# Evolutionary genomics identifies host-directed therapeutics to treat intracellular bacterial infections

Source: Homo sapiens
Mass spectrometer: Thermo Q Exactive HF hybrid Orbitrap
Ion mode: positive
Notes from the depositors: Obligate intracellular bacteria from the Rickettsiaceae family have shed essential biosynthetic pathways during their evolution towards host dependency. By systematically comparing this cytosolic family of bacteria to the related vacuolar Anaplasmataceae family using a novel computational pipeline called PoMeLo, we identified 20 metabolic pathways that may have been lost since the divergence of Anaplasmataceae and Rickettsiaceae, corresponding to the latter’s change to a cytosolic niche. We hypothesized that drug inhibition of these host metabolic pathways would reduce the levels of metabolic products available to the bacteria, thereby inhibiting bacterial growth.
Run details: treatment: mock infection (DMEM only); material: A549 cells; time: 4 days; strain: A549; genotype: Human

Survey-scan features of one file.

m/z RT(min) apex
324.0451 9.40 3.1e5
221.0847 9.40 2.8e5
306.1293 9.41 2.4e6
387.6980 9.41 7.6e5
234.1083 9.41 7.5e5
690.4159 9.41 6.6e5
307.5066 9.41 4.0e5
322.7099 9.41 3.6e5
725.3644 9.41 2.7e5
146.0811 9.41 2.4e5
157.0743 9.42 6.8e5
214.1015 9.42 6.8e5
178.0586 9.42 5.9e5
405.2268 9.42 3.9e5
752.0184 9.43 2.1e6
602.8252 9.43 1.1e6
190.0821 9.43 5.5e5
83.0604 9.43 5.1e5
349.7007 9.43 4.8e5
302.0633 9.43 4.2e5
759.3430 9.43 3.7e5
95.0604 9.43 2.6e5
170.0923 9.44 2.1e6
757.6939 9.44 2.0e6
118.0862 9.44 2.0e6
106.0863 9.44 1.2e6
74.0964 9.44 1.1e6
619.3473 9.44 5.7e5
619.5481 9.44 4.5e5
359.1559 9.44 3.6e5
473.2007 9.44 3.6e5
184.9855 9.44 3.3e5
759.6799 9.44 2.5e5
93.0738 9.45 1.4e6
551.3258 9.45 9.9e5
261.1192 9.45 7.2e5
773.9324 9.45 5.9e5
64.0159 9.45 4.8e5
220.0923 9.45 4.6e5
773.6807 9.45 4.0e5
619.7485 9.45 3.9e5
367.8862 9.45 2.6e5
120.0655 9.45 6.4e5
546.2028 9.45 5.4e5
304.1000 9.45 2.8e5
220.0814 9.46 2.7e6
566.3532 9.46 1.7e6
343.2087 9.46 4.0e5
347.1557 9.46 2.5e5
370.1718 9.46 2.3e5
100.0757 9.47 2.0e6
221.1494 9.47 7.9e5
648.8301 9.47 6.3e5
585.2696 9.47 4.5e5
648.7891 9.47 2.9e5
304.1871 9.47 3.7e5
193.6109 9.47 2.6e5
358.1847 9.48 2.2e6
176.1159 9.48 1.7e6
410.2325 9.48 1.6e6
184.0632 9.48 1.6e6
114.0662 9.48 1.6e6
263.0872 9.48 1.3e6
116.0706 9.48 1.0e6
365.2288 9.48 8.2e5
183.1600 9.48 7.1e5
265.1580 9.48 6.1e5
165.1002 9.48 4.9e5
334.1243 9.48 4.7e5
180.1502 9.48 4.7e5
333.2130 9.48 4.0e5
197.1009 9.48 3.1e5
173.0556 9.48 2.8e5
462.7559 9.48 2.4e5
255.6371 9.48 2.4e5
137.1413 9.48 2.4e5
278.1279 9.48 2.4e5
260.1715 9.49 1.3e6
243.1576 9.49 1.1e6
130.0975 9.49 5.6e5
649.3323 9.49 5.1e5
290.1820 9.49 4.7e5
158.0923 9.49 4.6e5
258.1099 9.49 3.5e5
356.2751 9.49 3.2e5
349.2300 9.49 3.0e5
295.0776 9.49 2.6e5
214.0998 9.49 6.5e5
77.0390 9.49 5.0e5
345.1404 9.49 3.0e5
214.1084 9.49 2.3e5
257.1242 9.50 9.0e5
378.1768 9.50 8.2e5
348.1770 9.51 2.9e6
262.1032 9.51 8.0e5
612.8141 9.51 4.0e5
559.3454 9.51 2.4e5
220.0924 9.52 6.9e5
329.1928 9.52 6.1e5
214.0799 9.52 5.3e5
